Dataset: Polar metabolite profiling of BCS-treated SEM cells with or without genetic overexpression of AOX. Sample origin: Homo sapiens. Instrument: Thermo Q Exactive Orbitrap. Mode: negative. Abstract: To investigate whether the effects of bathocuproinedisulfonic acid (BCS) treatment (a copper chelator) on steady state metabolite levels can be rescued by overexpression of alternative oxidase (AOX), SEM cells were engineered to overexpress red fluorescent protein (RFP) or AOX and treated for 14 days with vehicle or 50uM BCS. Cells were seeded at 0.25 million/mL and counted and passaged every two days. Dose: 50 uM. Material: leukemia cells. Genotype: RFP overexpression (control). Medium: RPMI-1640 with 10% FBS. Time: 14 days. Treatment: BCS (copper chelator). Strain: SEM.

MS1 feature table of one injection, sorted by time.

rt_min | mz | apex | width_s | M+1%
2.59 | 179.054 | 2.2e5 | 5 | -
2.59 | 222.973 | 9.8e4 | 12 | -
2.62 | 178.984 | 4.4e5 | 18 | -
2.62 | 148.987 | 2.6e5 | 6 | -
2.62 | 381.981 | 1.3e5 | 17 | 22
2.62 | 228.205 | 7.7e4 | 6 | -
2.62 | 120.994 | 6.7e4 | 6 | -
2.62 | 173.018 | 6.7e4 | 12 | -
2.62 | 133.017 | 6.0e4 | 11 | -
2.64 | 74.991 | 2.1e5 | 27 | -
2.64 | 178.928 | 2.1e5 | 21 | -
2.64 | 99.045 | 6.3e4 | 14 | -
2.67 | 464.991 | 8.4e4 | 48 | -
2.67 | 398.970 | 7.2e4 | 21 | -
2.67 | 179.976 | 6.5e4 | 14 | -
2.67 | 100.985 | 5.9e4 | 9 | -
2.69 | 115.040 | 3.1e5 | 62 | -
2.69 | 210.023 | 9.0e4 | 14 | -
2.69 | 151.000 | 7.7e4 | 12 | -
2.69 | 219.968 | 7.0e4 | 20 | -
2.69 | 139.007 | 6.5e4 | 12 | -
2.72 | 179.055 | 2.6e5 | 14 | -
2.72 | 222.973 | 1.3e5 | 29 | -
2.72 | 93.019 | 1.3e5 | 33 | -
2.72 | 95.980 | 1.2e5 | 83 | -
2.72 | 500.920 | 1.2e5 | 42 | -
2.72 | 127.040 | 9.6e4 | 15 | -
2.72 | 198.990 | 8.7e4 | 8 | -
2.72 | 113.024 | 8.5e4 | 8 | -
2.72 | 258.921 | 6.2e4 | 18 | -
2.74 | 143.108 | 9.9e5 | 73 | -
2.74 | 484.926 | 1.6e5 | 24 | -
2.74 | 221.945 | 1.1e5 | 5 | -
2.74 | 123.045 | 9.1e4 | 12 | -
2.74 | 180.999 | 9.0e4 | 8 | -
2.74 | 121.998 | 8.9e4 | 6 | -
2.74 | 154.087 | 7.1e4 | 8 | -
2.74 | 413.942 | 7.0e4 | 12 | -
2.76 | 389.986 | 8.6e4 | 17 | -
2.77 | 149.994 | 3.4e5 | 63 | -
2.77 | 714.927 | 2.1e5 | 32 | -
2.77 | 83.014 | 1.8e5 | 12 | -
2.77 | 148.945 | 1.5e5 | 8 | -
2.77 | 118.041 | 1.3e5 | 57 | -
2.77 | 135.971 | 1.0e5 | 50 | -
2.77 | 96.977 | 8.6e4 | 51 | -
2.77 | 125.061 | 8.5e4 | 18 | -
2.77 | 163.985 | 8.3e4 | 38 | -
2.77 | 127.015 | 7.8e4 | 20 | -
2.77 | 169.123 | 7.5e4 | 11 | -
2.79 | 126.011 | 1.0e6 | 15 | -
2.79 | 148.988 | 2.7e5 | 14 | -
2.79 | 371.066 | 1.7e5 | 99 | -
2.79 | 130.017 | 1.1e5 | 12 | -
2.79 | 310.002 | 1.1e5 | 13 | -
2.79 | 123.009 | 9.9e4 | 5 | -
2.79 | 126.905 | 9.5e4 | 8 | -
2.79 | 225.981 | 9.2e4 | 20 | -
2.79 | 161.036 | 7.3e4 | 15 | -
2.79 | 109.942 | 6.6e4 | 6 | -
2.79 | 221.155 | 6.3e4 | 5 | -
2.79 | 222.964 | 6.0e4 | 33 | -
2.81 | 261.937 | 1.2e6 | 13 | 8
2.82 | 122.007 | 6.5e5 | 57 | -
2.82 | 128.009 | 3.4e5 | 14 | -
2.82 | 364.061 | 1.5e5 | 25 | -
2.82 | 179.005 | 1.2e5 | 11 | -
2.82 | 306.966 | 9.3e4 | 26 | -
2.82 | 182.988 | 8.8e4 | 24 | -
2.82 | 147.986 | 6.1e4 | 9 | -
2.84 | 122.995 | 4.5e5 | 60 | -
2.84 | 549.950 | 1.8e5 | 17 | -
2.84 | 536.095 | 1.4e5 | 24 | -
2.84 | 434.070 | 1.1e5 | 38 | -
2.84 | 182.964 | 8.0e4 | 33 | -
2.84 | 120.994 | 6.2e4 | 8 | -
2.84 | 167.038 | 6.1e4 | 11 | -
2.87 | 179.000 | 5.1e5 | 66 | -
2.87 | 178.984 | 4.8e5 | 17 | -
2.87 | 101.061 | 4.7e5 | 84 | -
2.87 | 180.996 | 3.4e5 | 54 | -
2.87 | 149.000 | 3.0e5 | 30 | -
2.87 | 143.071 | 2.6e5 | 97 | -
2.87 | 178.930 | 2.3e5 | 9 | -
2.87 | 171.066 | 1.9e5 | 75 | -
2.87 | 162.993 | 1.5e5 | 62 | -
2.87 | 137.036 | 1.4e5 | 41 | -
2.87 | 150.997 | 1.0e5 | 18 | -
2.87 | 84.009 | 9.2e4 | 20 | -
2.87 | 429.022 | 8.8e4 | 23 | 20
2.87 | 170.028 | 8.4e4 | 9 | -
2.87 | 241.119 | 7.5e4 | 9 | -
2.87 | 422.943 | 7.2e4 | 24 | -
2.87 | 224.028 | 6.9e4 | 5 | -
2.87 | 482.756 | 5.8e4 | 3 | -
2.89 | 225.981 | 1.0e5 | 8 | -
2.89 | 260.028 | 4.4e5 | 26 | -
2.89 | 148.999 | 2.6e5 | 30 | -
2.89 | 192.067 | 2.2e5 | 35 | -
2.89 | 577.123 | 1.6e5 | 23 | 33
2.89 | 89.027 | 1.2e5 | 12 | -
2.89 | 151.998 | 8.7e4 | 32 | -
2.89 | 767.547 | 7.8e4 | 8 | -
2.89 | 114.019 | 7.5e4 | 15 | -
2.89 | 227.129 | 6.1e4 | 5 | -
2.91 | 520.071 | 2.0e5 | 23 | -
2.92 | 468.953 | 1.2e6 | 41 | 20
2.92 | 136.994 | 1.2e6 | 51 | 7
2.92 | 166.054 | 5.8e5 | 105 | -
2.92 | 195.003 | 5.4e5 | 79 | -
2.92 | 179.989 | 4.2e5 | 68 | -
2.92 | 165.997 | 2.4e5 | 63 | -
2.92 | 135.002 | 1.8e5 | 53 | -
2.92 | 144.030 | 1.5e5 | 20 | -
2.92 | 130.017 | 1.3e5 | 23 | -
2.92 | 440.954 | 1.1e5 | 39 | -
2.92 | 192.012 | 9.9e4 | 6 | -
2.92 | 96.977 | 9.4e4 | 24 | -
2.92 | 450.969 | 5.8e4 | 47 | -
2.94 | 521.065 | 6.1e4 | 32 | -
2.94 | 194.011 | 1.1e6 | 81 | -
2.94 | 519.068 | 6.9e5 | 26 | -
2.94 | 124.994 | 3.2e5 | 38 | -
2.94 | 179.056 | 2.8e5 | 14 | -
2.94 | 166.985 | 2.6e5 | 75 | -
2.94 | 102.002 | 1.8e5 | 9 | -
2.94 | 151.005 | 1.5e5 | 63 | -
2.94 | 260.530 | 1.5e5 | 18 | -
2.94 | 223.980 | 1.4e5 | 45 | -
2.94 | 132.012 | 1.2e5 | 11 | -
2.94 | 541.050 | 1.2e5 | 25 | -
2.94 | 226.181 | 7.4e4 | 12 | -
2.94 | 517.978 | 6.5e4 | 9 | -
2.94 | 123.056 | 6.5e4 | 12 | -
2.94 | 322.907 | 6.1e4 | 5 | -
2.97 | 190.054 | 2.0e5 | 24 | -
2.97 | 123.008 | 9.8e4 | 11 | -
2.97 | 262.974 | 9.8e4 | 33 | -
2.97 | 303.497 | 7.5e4 | 11 | -
2.99 | 366.970 | 4.7e5 | 17 | -
2.99 | 136.040 | 1.5e5 | 15 | -
2.99 | 178.051 | 1.2e5 | 21 | -
2.99 | 154.087 | 7.8e4 | 11 | -
2.99 | 243.160 | 7.7e4 | 6 | -
2.99 | 135.971 | 7.2e4 | 8 | -
2.99 | 254.067 | 6.5e4 | 12 | -
3.02 | 178.984 | 5.7e5 | 21 | -
3.02 | 100.040 | 4.7e5 | 9 | -
3.02 | 179.992 | 4.0e5 | 78 | -
3.02 | 116.035 | 1.4e5 | 17 | -
3.02 | 442.931 | 1.2e5 | 28 | -
3.02 | 133.087 | 1.2e5 | 21 | -
3.04 | 353.049 | 8.6e5 | 12 | 24
3.05 | 87.009 | 2.6e5 | 20 | -
3.05 | 533.991 | 2.0e5 | 14 | -
3.05 | 179.003 | 2.0e5 | 63 | -
3.05 | 149.991 | 1.5e5 | 63 | -
3.05 | 199.982 | 1.2e5 | 14 | -
3.05 | 431.030 | 8.0e4 | 39 | -
3.05 | 121.997 | 6.6e4 | 12 | -
3.05 | 366.351 | 6.5e4 | 3 | -
3.05 | 139.994 | 6.0e4 | 14 | -
3.07 | 133.994 | 3.0e5 | 71 | -
3.07 | 98.025 | 1.2e5 | 54 | -
3.07 | 131.035 | 9.5e4 | 29 | -
3.07 | 123.902 | 7.2e4 | 12 | -
3.07 | 534.994 | 6.7e4 | 8 | -
3.07 | 173.018 | 6.3e4 | 20 | -
3.07 | 239.140 | 6.1e4 | 5 | -
3.07 | 822.586 | 6.0e4 | 17 | -
3.09 | 491.883 | 1.4e5 | 31 | -
3.10 | 152.971 | 3.2e5 | 9 | -
3.10 | 178.928 | 2.2e5 | 11 | -
3.10 | 492.876 | 1.7e5 | 21 | -
3.10 | 148.946 | 1.5e5 | 24 | -
3.10 | 85.029 | 1.5e5 | 30 | -
3.10 | 521.991 | 1.4e5 | 12 | -
3.10 | 149.009 | 1.1e5 | 23 | -
3.10 | 93.001 | 8.5e4 | 20 | -
3.10 | 200.002 | 7.6e4 | 6 | -
3.10 | 135.045 | 7.5e4 | 11 | -
3.10 | 121.041 | 6.5e4 | 20 | -
3.10 | 368.966 | 6.3e4 | 15 | -
3.12 | 490.881 | 7.1e5 | 35 | -
3.12 | 178.999 | 4.3e5 | 60 | -
3.12 | 407.001 | 3.9e5 | 21 | 17
3.12 | 148.023 | 2.7e5 | 68 | -
3.12 | 122.033 | 1.5e5 | 26 | -
3.12 | 110.025 | 1.3e5 | 26 | -
3.12 | 149.044 | 8.8e4 | 9 | -
3.12 | 284.956 | 6.7e4 | 47 | -
3.12 | 222.893 | 6.4e4 | 6 | -
3.12 | 225.149 | 6.0e4 | 18 | -
3.15 | 99.009 | 1.7e5 | 26 | -
3.15 | 371.017 | 1.2e5 | 12 | -
3.15 | 200.174 | 1.2e5 | 9 | -
3.15 | 157.051 | 1.1e5 | 72 | -
3.15 | 179.008 | 9.5e4 | 8 | -
3.15 | 170.991 | 7.9e4 | 14 | -
3.15 | 150.998 | 7.8e4 | 8 | -
3.15 | 452.967 | 6.8e4 | 9 | -
3.15 | 349.479 | 6.8e4 | 3 | -
3.15 | 161.036 | 6.4e4 | 6 | -
3.15 | 99.045 | 6.1e4 | 23 | -
3.15 | 96.009 | 6.1e4 | 9 | -
3.17 | 397.947 | 2.2e5 | 23 | -
3.17 | 256.046 | 3.6e5 | 18 | -
3.17 | 178.928 | 2.1e5 | 6 | -
3.17 | 153.992 | 2.1e5 | 6 | -
3.17 | 415.007 | 1.9e5 | 23 | 20
3.17 | 71.014 | 1.1e5 | 17 | -
3.17 | 179.058 | 1.1e5 | 9 | -
3.17 | 179.976 | 9.4e4 | 8 | -
3.17 | 346.980 | 9.3e4 | 12 | -
3.17 | 192.012 | 9.1e4 | 9 | -
3.17 | 114.019 | 7.5e4 | 8 | -
3.17 | 121.998 | 7.2e4 | 12 | -
3.17 | 393.989 | 6.1e4 | 15 | -
3.17 | 408.997 | 6.0e4 | 8 | -
3.20 | 163.062 | 1.5e5 | 87 | -
3.20 | 170.001 | 1.4e5 | 8 | -
3.20 | 742.955 | 1.3e5 | 23 | -
3.20 | 133.017 | 1.0e5 | 36 | -
3.20 | 694.895 | 8.3e4 | 15 | -
3.20 | 223.134 | 6.5e4 | 6 | -
3.20 | 379.991 | 6.4e4 | 9 | -
3.22 | 378.988 | 3.8e5 | 14 | -
3.22 | 149.000 | 2.8e5 | 15 | -
3.22 | 148.985 | 9.6e4 | 12 | -
3.22 | 118.030 | 6.9e4 | 9 | -
3.25 | 178.984 | 5.5e5 | 40 | -
3.25 | 128.035 | 1.5e5 | 81 | -
3.27 | 186.114 | 3.2e5 | 24 | -
3.27 | 148.988 | 3.2e5 | 14 | -
3.27 | 151.040 | 2.3e5 | 24 | -
3.27 | 480.891 | 2.1e5 | 18 | -
3.27 | 148.946 | 1.5e5 | 12 | -
3.27 | 117.056 | 1.2e5 | 14 | -
3.27 | 383.966 | 8.9e4 | 21 | -
3.27 | 130.017 | 8.2e4 | 6 | -
3.27 | 301.995 | 7.1e4 | 5 | -
3.27 | 505.996 | 6.6e4 | 12 | -
3.27 | 125.097 | 6.0e4 | 9 | -
3.27 | 380.010 | 6.0e4 | 5 | -
3.30 | 381.970 | 1.2e6 | 22 | -
3.30 | 396.998 | 1.1e6 | 28 | -
3.30 | 290.979 | 2.0e5 | 16 | -
3.30 | 322.980 | 1.9e5 | 13 | -
3.30 | 73.029 | 1.9e5 | 57 | -
3.30 | 672.909 | 1.7e5 | 13 | -
3.30 | 238.072 | 1.4e5 | 13 | -
3.30 | 348.978 | 1.3e5 | 14 | -
3.30 | 81.046 | 1.3e5 | 96 | -
3.30 | 135.971 | 1.1e5 | 14 | -
3.30 | 184.952 | 1.1e5 | 7 | -
3.30 | 106.995 | 1.0e5 | 9 | -
3.30 | 170.028 | 8.6e4 | 9 | -
3.30 | 228.205 | 6.6e4 | 9 | -
3.30 | 463.905 | 6.3e4 | 10 | -
3.30 | 308.981 | 5.9e4 | 10 | -
3.32 | 458.857 | 7.1e4 | 16 | -
3.32 | 204.981 | 3.9e5 | 13 | -
3.32 | 170.009 | 3.3e5 | 16 | -
3.32 | 149.000 | 2.5e5 | 21 | -
3.32 | 110.025 | 1.1e5 | 9 | -
3.32 | 574.918 | 1.1e5 | 4 | -
3.32 | 99.045 | 1.0e5 | 6 | -
3.32 | 257.030 | 7.5e4 | 12 | -
3.32 | 225.149 | 6.6e4 | 3 | -
3.32 | 449.921 | 6.6e4 | 18 | -
3.32 | 130.023 | 6.5e4 | 9 | -
3.35 | 117.019 | 4.2e5 | 83 | -
3.35 | 320.973 | 3.0e5 | 15 | -
3.35 | 462.900 | 2.7e5 | 28 | -
3.35 | 382.973 | 2.3e5 | 21 | -
3.35 | 321.965 | 2.0e5 | 9 | -
3.35 | 167.994 | 1.7e5 | 13 | -
3.35 | 173.082 | 1.1e5 | 12 | -
3.37 | 366.973 | 3.2e5 | 9 | -
3.37 | 178.929 | 2.0e5 | 12 | -
3.37 | 908.840 | 1.8e5 | 16 | -
3.37 | 153.988 | 1.8e5 | 15 | -
3.37 | 248.080 | 1.3e5 | 7 | -
3.37 | 744.556 | 1.2e5 | 10 | -
3.37 | 100.985 | 7.5e4 | 29 | -
3.37 | 287.997 | 7.1e4 | 4 | -
3.40 | 461.907 | 6.6e5 | 29 | -
3.40 | 448.920 | 3.7e5 | 22 | -
3.40 | 161.009 | 3.5e5 | 13 | -
3.40 | 148.988 | 2.9e5 | 13 | -
3.40 | 367.971 | 2.7e5 | 27 | -
3.40 | 426.698 | 2.2e5 | 4 | -
3.40 | 159.066 | 1.3e5 | 13 | -
3.40 | 108.994 | 1.3e5 | 7 | -
3.40 | 151.001 | 1.2e5 | 27 | -
3.40 | 504.915 | 1.1e5 | 9 | -
3.40 | 199.948 | 1.1e5 | 6 | -
3.40 | 83.014 | 8.1e4 | 6 | -
3.42 | 151.963 | 7.9e5 | 38 | -
3.42 | 552.934 | 4.4e5 | 10 | 22
3.42 | 135.030 | 3.8e5 | 21 | -
3.42 | 392.986 | 2.5e5 | 30 | -
3.42 | 427.169 | 2.4e5 | 7 | -
3.42 | 298.048 | 1.6e5 | 10 | -
3.42 | 584.909 | 1.6e5 | 10 | -
3.42 | 207.995 | 1.6e5 | 51 | -
3.42 | 71.014 | 1.6e5 | 12 | -
3.42 | 149.042 | 1.4e5 | 25 | -
3.42 | 220.147 | 1.0e5 | 6 | -
3.42 | 299.044 | 9.8e4 | 26 | -
3.42 | 135.056 | 8.0e4 | 6 | -
3.44 | 458.842 | 9.2e4 | 21 | -
3.45 | 89.024 | 7.7e5 | 140 | -
3.45 | 216.933 | 3.6e5 | 25 | -
3.45 | 185.112 | 1.8e5 | 90 | -
3.47 | 152.971 | 1.1e6 | 50 | -
3.47 | 220.179 | 3.5e5 | 15 | -
3.47 | 398.002 | 2.2e5 | 30 | -
3.47 | 190.970 | 1.9e5 | 6 | -
3.47 | 168.012 | 1.3e5 | 6 | -
3.47 | 95.980 | 1.3e5 | 6 | -
3.47 | 312.172 | 1.1e5 | 6 | -
3.47 | 230.962 | 1.1e5 | 7 | -
3.49 | 414.919 | 1.6e5 | 22 | -
3.49 | 876.869 | 6.7e5 | 19 | -
3.49 | 520.962 | 5.0e5 | 9 | -
3.49 | 120.009 | 4.2e5 | 75 | -
3.49 | 184.968 | 3.0e5 | 15 | -
3.49 | 886.858 | 2.7e5 | 19 | -
3.49 | 404.929 | 1.6e5 | 16 | -
3.49 | 171.066 | 1.4e5 | 10 | -
3.49 | 400.949 | 1.3e5 | 18 | -
3.49 | 185.118 | 1.2e5 | 12 | -
3.49 | 308.960 | 1.1e5 | 13 | -
3.51 | 426.891 | 5.6e5 | 6 | -
3.51 | 379.007 | 2.6e5 | 21 | -
3.51 | 428.873 | 1.0e5 | 15 | -
3.52 | 248.973 | 7.2e5 | 88 | -
3.52 | 186.965 | 3.0e5 | 10 | -
3.52 | 877.871 | 2.4e5 | 16 | -
3.52 | 878.865 | 2.2e5 | 15 | -
3.52 | 191.020 | 2.1e5 | 16 | -
3.52 | 169.008 | 2.0e5 | 12 | -
3.52 | 127.967 | 1.0e5 | 10 | -
3.54 | 854.888 | 1.4e6 | 18 | -
3.54 | 366.978 | 5.3e5 | 22 | -
3.54 | 856.885 | 4.9e5 | 16 | -
3.54 | 153.988 | 4.0e5 | 9 | -
3.54 | 178.929 | 2.1e5 | 13 | -
3.54 | 148.946 | 1.7e5 | 9 | -
3.54 | 521.966 | 1.4e5 | 6 | -
3.56 | 339.961 | 6.1e5 | 29 | -
3.57 | 294.960 | 1.2e6 | 44 | -
3.57 | 127.971 | 5.9e5 | 24 | -
3.57 | 122.002 | 5.2e5 | 76 | -
3.57 | 184.952 | 4.1e5 | 19 | -
3.57 | 220.018 | 4.1e5 | 17 | -
3.57 | 157.962 | 1.8e5 | 7 | -
3.57 | 137.940 | 1.4e5 | 24 | -
3.59 | 261.958 | 7.1e5 | 25 | -
3.59 | 200.956 | 5.7e5 | 22 | -
3.59 | 209.003 | 5.5e5 | 64 | -
3.59 | 427.174 | 3.8e5 | 5 | -
3.59 | 291.949 | 2.2e5 | 10 | -
3.59 | 150.986 | 2.2e5 | 19 | -
3.59 | 185.028 | 1.9e5 | 15 | -
3.59 | 845.900 | 1.8e5 | 7 | -
3.59 | 262.987 | 1.8e5 | 3 | -
3.62 | 168.966 | 4.2e5 | 28 | -
3.62 | 122.994 | 4.1e5 | 18 | -
3.62 | 383.950 | 3.6e5 | 8 | -
3.62 | 426.705 | 3.6e5 | 9 | -
3.62 | 92.014 | 2.8e5 | 15 | -
3.62 | 184.895 | 1.7e5 | 12 | -
3.64 | 426.913 | 1.1e6 | 22 | -
3.64 | 111.009 | 9.2e5 | 13 | -
3.64 | 153.007 | 6.2e5 | 25 | -
3.64 | 106.736 | 3.7e5 | 24 | -
3.64 | 144.959 | 2.8e5 | 12 | -
3.64 | 151.993 | 2.6e5 | 15 | -
3.64 | 231.954 | 1.7e5 | 4 | -
3.64 | 153.039 | 1.6e5 | 12 | -
3.64 | 335.946 | 1.6e5 | 15 | -
3.66 | 395.178 | 5.8e5 | 7 | -
3.67 | 844.898 | 6.8e5 | 15 | -
3.67 | 152.983 | 5.7e5 | 15 | -
3.67 | 156.966 | 4.9e5 | 25 | -
3.67 | 261.974 | 2.3e5 | 7 | -
3.67 | 108.994 | 1.9e5 | 10 | -
3.69 | 431.934 | 2.0e5 | 7 | -
3.69 | 101.024 | 9.8e5 | 13 | -
3.69 | 94.996 | 6.5e5 | 9 | -
3.69 | 87.045 | 4.9e5 | 12 | -
3.69 | 106.995 | 4.9e5 | 10 | -
3.69 | 212.965 | 4.4e5 | 6 | -
3.69 | 141.955 | 4.2e5 | 18 | -
3.69 | 258.094 | 3.7e5 | 7 | -
3.71 | 185.960 | 9.8e5 | 38 | -
3.71 | 130.023 | 4.2e5 | 13 | -
3.71 | 139.963 | 4.1e5 | 22 | -
